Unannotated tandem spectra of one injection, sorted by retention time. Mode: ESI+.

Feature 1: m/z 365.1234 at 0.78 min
m/e|height
79.9934|10
207.9050|44
286.9826|65
345.8415|30
348.9911|24
360.6543|19
361.9444|38
363.2026|100

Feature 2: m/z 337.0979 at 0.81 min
m/e|height
130.9484|9
171.9497|35
215.1066|20
221.1739|100
235.7415|76
259.1507|91
321.3087|69
332.2206|74
333.9496|50
335.2093|81

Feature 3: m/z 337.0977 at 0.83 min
m/e|height
124.1006|57
175.1486|71
193.0147|63
194.8885|76
223.0962|43
225.1133|57
239.2320|57
261.7236|75
291.9030|70
307.9155|51
309.8709|100
318.0810|67
321.3159|84
322.1727|62
334.3609|41
335.2125|63

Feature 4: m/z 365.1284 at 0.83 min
m/e|height
151.0945|80
177.1483|53
179.0874|80
188.8591|77
205.0225|20
239.8080|88
313.2013|55
323.1738|65
340.2938|20
341.1755|65
342.9830|10
343.1267|84
363.2432|100

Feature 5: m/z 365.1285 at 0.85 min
m/e|height
111.0739|37
118.0954|95
119.8713|50
183.1023|58
202.2165|48
231.9523|71
237.1126|69
249.0338|48
251.1237|53
299.1876|69
301.1462|69
320.1610|39
322.3050|45
324.0439|100
330.8472|48
339.2299|73
361.2257|34

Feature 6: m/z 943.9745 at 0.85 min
m/e|height
223.0962|54
321.9335|46
379.0222|77
501.4012|77
524.9125|75
554.4086|88
559.8347|71
564.8660|42
595.8571|50
642.9060|71
674.9789|73
698.1857|69
707.9490|83
716.9164|44
725.7525|83
768.4758|63
810.1420|63
810.3346|46
819.3739|40
853.3557|100
901.6144|38
942.3509|46

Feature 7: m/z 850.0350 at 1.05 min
m/e|height
260.1034|17
275.0623|23
367.9219|33
569.0699|23
571.2180|13
571.9793|18
583.0088|17
631.8567|19
636.2369|14
648.5557|13
648.6874|15
700.8338|20
762.4079|19
763.1060|17
766.4580|24
767.6101|16
788.0930|20
792.0762|18
808.0090|50
808.6304|14
809.0266|20
850.0417|100

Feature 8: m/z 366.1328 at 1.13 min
m/e|height
75.9013|21
93.0741|33
124.9156|36
154.8236|8
213.1029|42
232.1280|27
250.3074|25
277.9978|9
321.2159|26
351.2333|24
366.1332|100

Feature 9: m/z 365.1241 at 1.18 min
m/e|height
103.8681|58
103.9042|16
108.0325|100
208.0717|80
238.2357|82
241.1167|52
266.8327|46
282.1014|34
304.7977|54
306.0151|82
310.2916|62
363.0134|28
363.1424|60
363.2181|68

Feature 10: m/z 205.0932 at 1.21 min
m/e|height
113.9620|33
115.8459|29
118.0632|25
130.0594|44
133.0774|13
133.1027|34
141.9548|24
142.0645|24
143.0763|27
144.0818|32
146.0619|55
161.0036|28
163.9286|9
170.0601|20
170.0809|35
188.0230|35
188.0689|100
189.0692|38
189.8395|7
189.9054|21

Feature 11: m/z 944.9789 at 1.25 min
m/e|height
285.1278|54
420.2692|100
434.0451|96
501.0665|72
506.0375|82
581.1208|72
592.7124|52
648.1747|82
687.9309|54
700.3376|72
700.3745|28
714.8600|88
725.1621|88
763.1874|72
763.7319|74
780.8561|64
807.0679|72

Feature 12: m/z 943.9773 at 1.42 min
m/e|height
265.3196|7
266.9691|8
325.2128|7
398.7195|19
432.9182|7
436.0920|13
449.8948|14
461.8914|10
506.5393|11
563.9295|10
575.0914|9
592.8339|8
683.8499|13
720.7314|10
787.8688|18
797.9344|16
816.7776|19
848.1653|14
943.9911|100

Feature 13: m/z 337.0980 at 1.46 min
m/e|height
91.9867|100
149.0587|100
177.0054|86
178.0875|86
210.0922|24
214.8705|63
222.8676|88
222.9835|78
225.1076|59
244.9987|71
281.1130|86
294.2407|73
335.1879|82
335.2134|94

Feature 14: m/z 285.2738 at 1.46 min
m/e|height
113.1265|35
226.1121|38
227.0528|20
229.0155|32
246.0560|37
251.0230|30
253.1688|21
283.1422|38
283.2628|26
285.2772|100

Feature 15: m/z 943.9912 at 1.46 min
m/e|height
125.1005|18
332.1811|12
416.4474|16
434.0750|11
439.0820|11
476.9978|7
500.5775|12
527.6663|17
588.0468|6
608.1393|19
661.3716|7
672.3500|12
678.9877|13
684.8400|9
697.9445|15
736.7381|9
801.5434|15
846.0115|13
857.4720|13
889.5893|12
916.5034|15
943.9866|100

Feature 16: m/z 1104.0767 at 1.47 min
m/e|height
183.0647|21
183.0969|100
183.1429|4
183.1940|12
184.1018|20
268.8165|19
393.0057|17
488.3756|13
658.9272|13
663.8000|10
674.2557|16
686.4504|14
738.7870|16
830.9120|20
881.8710|14
943.9593|22

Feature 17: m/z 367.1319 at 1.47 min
m/e|height
183.7926|3
188.0806|7
189.1603|12
193.7844|6
205.0960|10
214.1068|7
257.2418|9
277.2222|11
311.1689|10
319.1543|10
329.0471|10
333.2485|8
341.2236|8
345.0728|9
349.2113|9
365.1341|100
365.2317|8
365.3230|3

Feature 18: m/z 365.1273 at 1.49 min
m/e|height
138.9663|63
163.0788|87
165.0520|96
213.0073|100
217.0788|87
239.2384|70
319.9405|67
325.1055|85
328.2135|80
344.9876|67
360.7268|33
363.2260|85

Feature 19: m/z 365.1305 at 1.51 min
m/e|height
179.0129|9
188.0724|6
205.0910|6
225.1792|6
229.0907|8
243.0985|8
244.1054|7
268.0110|7
293.8618|7
301.0117|8
304.0165|7
313.0395|6
315.0111|10
317.2015|6
327.0139|7
328.8665|7
333.9427|9
347.1833|7
359.2463|8
363.1917|7
363.2563|7
365.1354|100

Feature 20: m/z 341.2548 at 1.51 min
m/e|height
107.0830|19
113.1307|13
125.0982|18
136.8278|15
163.0781|100
183.1038|17
184.0975|19
205.9128|8
253.0262|18
274.2311|16
276.0998|23
281.0495|19
293.0639|21
295.7961|14
306.8793|16
323.2921|14
330.2106|9

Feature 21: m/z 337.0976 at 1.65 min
m/e|height
120.0784|60
124.9890|67
137.9802|75
168.0546|56
262.8873|100
275.0621|49
293.0637|31
296.8511|49
301.9895|47
309.8815|47
316.9709|46
319.6804|57
331.2129|40

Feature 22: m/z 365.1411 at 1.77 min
m/e|height
81.9348|63
91.9236|92
96.0624|29
111.9208|16
152.0525|84
161.0137|90
163.0023|45
179.0500|80
217.1490|98
218.2414|100
235.8148|84
249.2033|78
251.0132|31
272.0105|53
273.1837|69
276.1028|51
284.0099|75
301.1564|55
321.0304|86
362.0279|57
363.1649|96

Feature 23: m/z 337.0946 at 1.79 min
m/e|height
126.0527|100
168.0984|98
181.0852|60
187.0663|92
225.8904|29
229.1145|25
297.0362|50
311.1089|38
313.2153|96
319.1859|98

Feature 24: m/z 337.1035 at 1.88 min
m/e|height
77.9665|9
143.1097|9
171.0948|7
172.0594|9
212.9694|8
222.0510|7
223.0189|8
235.2040|9
236.8889|6
239.0905|6
248.0705|11
256.7598|11
264.3189|6
269.1427|4
275.9310|2
278.0278|10
324.0260|5
335.1839|12
335.2167|6
337.1037|100

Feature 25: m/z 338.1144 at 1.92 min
m/e|height
92.1146|62
114.1236|27
142.9194|52
144.1737|79
211.1349|75
231.1922|58
234.0213|100
236.8798|94
258.9011|75
278.2370|29
293.0536|85
311.1899|88
313.2050|81
321.1912|60
323.1382|46

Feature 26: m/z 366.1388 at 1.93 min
m/e|height
86.9289|13
109.0694|16
112.0262|17
169.0133|16
183.0970|21
196.9445|9
232.0494|17
256.0109|15
296.0596|16
302.8966|20
303.1218|9
309.0203|18
314.7285|24
323.0165|20
325.8523|12
326.0356|7
332.9904|15
361.1313|8
363.9622|9
364.1103|11
364.2014|13
366.1408|100

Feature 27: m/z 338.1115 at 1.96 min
m/e|height
108.9738|72
125.9344|57
136.0118|28
147.9792|49
170.9960|49
183.1212|100
198.0438|66
209.0923|58
227.0887|49
233.2577|43
239.7928|54
253.3080|45
256.1957|35
277.1823|28
295.2281|54
307.9157|71
316.9073|89
318.1664|77
319.0368|72
320.1612|69
321.2661|52
334.2701|22

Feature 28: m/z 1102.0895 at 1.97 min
m/e|height
110.0924|16
181.0826|21
183.0967|100
184.1026|22
499.0421|15
632.2220|21
697.3396|14
709.2102|22
863.0583|15
900.4557|17
922.0233|13
922.9677|17
935.5450|19
944.0177|19
945.0110|13
982.8769|7
1001.6415|28
1005.9737|11
1049.5388|21
1052.4747|27
1062.0398|25
1065.9546|18

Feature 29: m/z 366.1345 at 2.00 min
m/e|height
135.1173|30
167.8793|38
192.1420|27
193.1863|31
202.8766|46
241.0303|13
285.2728|39
299.8973|24
321.1021|11
322.2515|54
347.2500|24
349.1888|39
349.2408|6
366.1336|100

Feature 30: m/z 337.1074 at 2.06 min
m/e|height
157.0980|12
187.9385|9
223.0872|9
245.9839|2
269.2014|8
279.1505|8
293.9024|13
302.9760|5
316.9213|8
337.1040|100

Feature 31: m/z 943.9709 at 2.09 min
m/e|height
219.0332|54
308.8733|100
349.9851|37
394.7553|35
417.0768|46
603.0840|44
610.9742|88
656.4257|54
657.8492|49
677.4219|75
710.8912|61
770.9000|72
780.1174|49
808.8510|46
855.6599|49
857.3141|30
879.7911|47
892.1134|58
922.0123|60
924.7400|28
930.6081|40
941.9540|81

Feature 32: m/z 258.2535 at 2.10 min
m/e|height
102.0682|93
103.9590|77
136.0025|100
136.0930|63
201.1848|59
239.1459|63
240.1905|66
244.1115|68

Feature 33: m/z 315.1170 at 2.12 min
m/e|height
105.0353|34
122.0362|45
149.0585|100
179.0342|36
183.0350|35
192.2386|4
202.9418|35
227.0947|10
233.9086|14
268.9339|29
312.7226|10

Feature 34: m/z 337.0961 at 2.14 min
m/e|height
108.8657|65
198.8792|60
207.2112|83
220.0475|81
225.0386|37
226.2704|60
228.8043|100
277.1787|71
293.1658|71
313.1519|63
316.8716|71

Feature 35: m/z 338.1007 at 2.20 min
m/e|height
95.1206|100
165.0825|35
199.0617|78
239.0319|76
259.7375|46
300.0453|81
303.2983|84
312.1208|86

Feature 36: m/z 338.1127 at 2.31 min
m/e|height
265.0930|32
277.1194|36
291.1114|33
309.1359|35
313.1417|42
336.1578|55
336.2344|44
338.1092|100

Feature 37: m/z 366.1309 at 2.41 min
m/e|height
183.0997|90
206.0241|62
247.0841|71
258.8915|100
267.2751|88
288.1036|65
291.2336|69
294.9408|75
305.2427|75
309.1603|81
311.8819|87
312.8528|65
315.0075|62
321.1205|92
329.2130|52
329.2780|65

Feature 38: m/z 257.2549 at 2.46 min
m/e|height
105.0680|13
107.0871|45
169.0521|32
175.1592|87
195.1026|75
208.9973|53
213.9349|73
215.0667|100
217.0401|53
226.0431|82
235.9617|50
237.2200|77
239.7465|20
240.1380|78
243.1205|47
255.1131|70

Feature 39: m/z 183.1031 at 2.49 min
m/e|height
79.9330|33
109.0652|35
113.9663|31
121.8998|60
124.9713|47
137.0583|44
139.0742|39
141.9595|100
159.9733|54
163.9338|34
164.9445|39
181.0049|47
181.0855|40
183.1004|91

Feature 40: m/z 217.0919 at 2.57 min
m/e|height
105.0313|29
127.0559|27
129.9801|25
130.0640|34
135.0294|28
144.0824|100
145.0809|29
172.8031|4
177.9440|21
186.9277|23
199.1349|12
206.7619|23
215.0893|27

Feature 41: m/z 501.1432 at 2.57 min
m/e|height
137.0584|96
225.1105|84
242.1192|41
265.1416|29
270.3065|100
271.1056|96
298.1730|49
305.1072|45
307.1653|86
384.0843|88
384.1701|73
396.7550|63
414.0786|57
494.2120|10
499.2690|65

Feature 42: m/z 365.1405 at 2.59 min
m/e|height
119.0947|10
144.0686|8
157.0283|7
168.0779|11
171.1444|6
181.0452|7
187.0529|7
205.0853|8
210.8689|6
255.0374|9
263.0941|7
283.0685|8
300.0146|9
324.2269|10
336.8880|6
342.0697|6
345.1577|6
351.0174|7
363.1843|6
363.2715|6
363.3019|7
365.1362|100

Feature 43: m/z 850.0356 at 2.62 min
m/e|height
92.0287|43
262.9875|48
284.1175|59
420.0862|43
432.9600|45
455.9439|42
473.9509|30
551.5118|38
581.2032|37
603.7002|38
625.4491|37
655.9669|37
677.5049|18
678.5778|16
678.9978|23
704.5428|36
723.8613|41
807.9991|100

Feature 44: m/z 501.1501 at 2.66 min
m/e|height
137.0747|28
192.0317|27
211.0684|45
223.0815|23
276.0568|46
301.1568|31
322.9415|31
337.1109|28
338.0544|46
379.0805|32
408.1906|34
409.0636|35
418.0857|35
438.1148|23
444.1344|24
455.3322|22
462.6879|43
483.2341|24
486.2401|27
501.1544|100

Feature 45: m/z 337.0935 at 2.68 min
m/e|height
99.0149|76
135.0525|62
175.0407|69
177.0795|52
207.0252|78
223.0874|31
224.0725|60
263.0811|41
266.0822|50
268.7707|38
297.9290|69
300.8459|84
303.0490|41
317.0597|100
321.1484|84
335.1986|67

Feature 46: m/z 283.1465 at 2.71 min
m/e|height
84.0343|60
111.9819|47
128.8931|78
139.0366|100
161.0213|83
168.9925|59
185.1332|64
193.7759|19
207.1520|90
221.0763|57
223.1004|76
234.9904|47
251.0921|83
259.0259|53
263.0584|74
264.0827|69
266.2542|28
267.0179|79
267.1606|67
281.1394|57

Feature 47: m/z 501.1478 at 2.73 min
m/e|height
158.0724|23
183.0403|20
212.0839|22
240.9900|25
241.1785|14
299.1463|10
300.1627|13
369.1215|23
441.2321|18
483.1200|19
499.5623|18
501.1545|100

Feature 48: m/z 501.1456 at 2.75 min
m/e|height
167.9772|62
189.0589|62
189.1301|68
196.1520|58
223.0933|70
235.0606|64
245.1325|61
248.0925|58
285.0811|56
299.9352|71
301.0876|62
316.0787|64
317.2652|88
353.8832|70
408.2025|77
443.4172|56
448.6969|74
452.0253|58
479.2213|65
481.0094|56
486.1697|59
496.8968|100

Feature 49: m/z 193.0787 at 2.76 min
m/e|height
108.9384|40
135.0571|62
138.0659|73
146.0245|42
146.0558|52
149.0099|42
152.0354|42
153.0187|38
159.9825|51
161.9218|29
166.9470|35
184.1029|52
191.1097|100

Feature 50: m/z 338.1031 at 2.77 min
m/e|height
130.0663|46
165.1952|35
172.0020|27
183.0215|8
196.0991|11
210.7648|43
222.0837|43
226.1179|44
245.9902|21
257.1490|24
265.9588|27
273.0721|42
287.1381|35
291.0909|44
299.3185|27
306.1057|55
310.1865|24
320.1575|17
336.0481|30
336.1832|32
336.2525|19
338.1065|100

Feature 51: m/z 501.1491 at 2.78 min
m/e|height
127.0938|70
162.1525|54
185.0792|76
207.1313|56
212.0817|57
212.1484|71
229.0275|100
255.0165|75
296.1112|78
313.1277|68
343.1492|90
360.0959|87
400.3631|79
412.6584|73
437.0575|73
441.2952|54
459.1371|54
471.1828|62
473.5006|54
477.1848|59
486.2710|57
492.4395|56

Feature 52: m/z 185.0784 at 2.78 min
m/e|height
101.9517|30
110.0402|79
113.9622|53
121.1014|32
127.0402|42
141.9608|43
145.1025|23
151.0848|43
152.9425|48
153.0705|43
156.9734|58
159.9757|45
161.9725|32
163.9671|46
165.0853|33
166.0995|28
167.9541|41
169.0884|29
170.0643|40
176.9843|33
183.1051|31
185.0801|100

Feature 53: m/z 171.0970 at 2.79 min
m/e|height
95.0664|8
107.0892|37
147.0365|47
150.0127|28
152.9487|39
155.1088|36
167.0629|40
169.0505|53
171.0990|100

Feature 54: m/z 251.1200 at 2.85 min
m/e|height
89.8932|79
95.9084|43
120.0806|66
138.9076|25
183.9274|57
191.0702|21
193.0507|32
202.0665|57
215.1213|55
219.1069|96
223.1022|71
235.0912|48
243.1360|64
249.0558|88
249.1127|100
249.1424|61

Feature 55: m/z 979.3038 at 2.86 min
m/e|height
169.0495|14
185.0736|13
240.0794|13
303.1182|13
395.1153|20
403.0874|16
471.1122|13
498.1620|19
499.2554|14
501.1549|100
502.1554|26
503.1643|15
503.2168|13
518.2760|13
600.7987|18
631.1213|13
738.2267|17
740.6757|14
742.1606|15
749.9891|14
750.1526|18
785.2067|14

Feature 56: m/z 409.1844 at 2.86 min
m/e|height
136.0419|29
137.0793|30
145.0832|34
150.0907|24
169.0495|32
179.0661|28
207.0538|29
213.0827|24
225.1283|29
225.8546|29
241.1353|20
250.0746|39
276.1427|21
276.9536|24
282.9846|20
333.1683|24
357.2083|20
375.0763|25
376.1487|24
394.1426|29
407.2058|34
409.1856|100

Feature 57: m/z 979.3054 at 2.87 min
m/e|height
150.9477|13
185.0909|14
233.0813|13
254.1068|13
269.0513|15
318.0953|14
348.0627|12
367.1167|17
391.0508|17
392.1181|14
397.1434|23
467.1923|18
499.1798|13
501.0537|12
501.1553|100
502.1616|55
504.1101|16
507.1848|12
529.1802|12
573.4272|13
688.0100|12
787.2772|17

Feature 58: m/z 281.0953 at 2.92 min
m/e|height
123.0806|62
127.0401|69
128.9158|76
130.0255|68
131.0533|68
137.0957|69
141.0553|62
153.0557|66
157.0682|69
163.1093|60
195.1054|84
209.0808|75
220.0714|76
222.9032|68
223.0548|78
223.1380|65
245.1233|60
251.0846|75
259.0645|87
263.0943|68
279.1167|100
279.1655|84

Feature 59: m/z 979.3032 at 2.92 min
m/e|height
142.9979|25
177.0054|20
278.0214|18
317.0811|20
341.0361|18
346.1680|25
347.1389|19
359.1447|22
409.1844|26
411.0789|26
472.1243|21
497.1943|19
501.1598|100
502.1577|78
503.1682|32
547.1549|31
569.1888|20
667.6617|27
697.9601|19
737.7215|23
756.8074|24
787.6966|27

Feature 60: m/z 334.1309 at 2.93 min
m/e|height
130.0527|62
137.0654|59
143.0527|64
143.0738|67
149.0590|78
167.0679|69
169.0729|90
170.0611|78
178.9757|72
188.0740|81
214.9989|67
219.1099|64
221.0813|100
225.1135|62
226.1091|93
243.0306|60
261.1189|59
268.1642|90
271.0991|74
291.0096|60
327.0463|57
332.1520|66

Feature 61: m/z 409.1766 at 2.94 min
m/e|height
134.0920|74
163.1500|67
191.0703|68
194.8636|51
221.0735|59
244.9706|59
279.1641|54
281.1196|57
308.2476|54
310.9056|55
334.0809|58
341.2419|55
345.1577|100
345.2058|52
362.0473|54
382.1909|54
386.2561|55
389.1287|68
390.2013|65
392.4140|62
400.1798|59
407.1948|55

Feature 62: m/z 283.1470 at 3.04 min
m/e|height
117.0875|43
121.1035|70
136.0188|45
145.1001|48
146.9327|66
165.0878|44
167.0679|43
181.0505|49
201.2243|45
206.8076|52
211.1088|42
212.0903|51
219.0922|49
225.0985|50
227.9774|41
240.1720|64
251.0828|67
265.1393|99
267.1873|50
269.0220|53
274.0696|47
281.1403|100

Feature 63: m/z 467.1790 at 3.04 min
m/e|height
153.1252|62
159.0826|63
179.0715|63
181.0479|49
201.8714|58
237.1005|54
243.0833|61
251.1238|100
252.8711|57
265.1059|53
268.0892|76
283.1578|66
297.0742|49
308.1113|57
309.1778|55
320.1327|59
323.1525|49
372.1795|80
443.0612|58
451.1499|58
456.2074|70
465.4877|71

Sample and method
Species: Homo sapiens
Mass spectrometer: maXis
Study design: Skin swabs from many body sites of two healthy volunteers were analysed by LC-MS/MS to map the molecular composition of the skin surface in 3D. Beauty products used by the subjects and blanks are also included.
Run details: extract: ethanol-water (1:1); method: electrospray ionization (positive), C18 reverse phase, maXis Impact; material: skin swab; clinical group: healthy
Data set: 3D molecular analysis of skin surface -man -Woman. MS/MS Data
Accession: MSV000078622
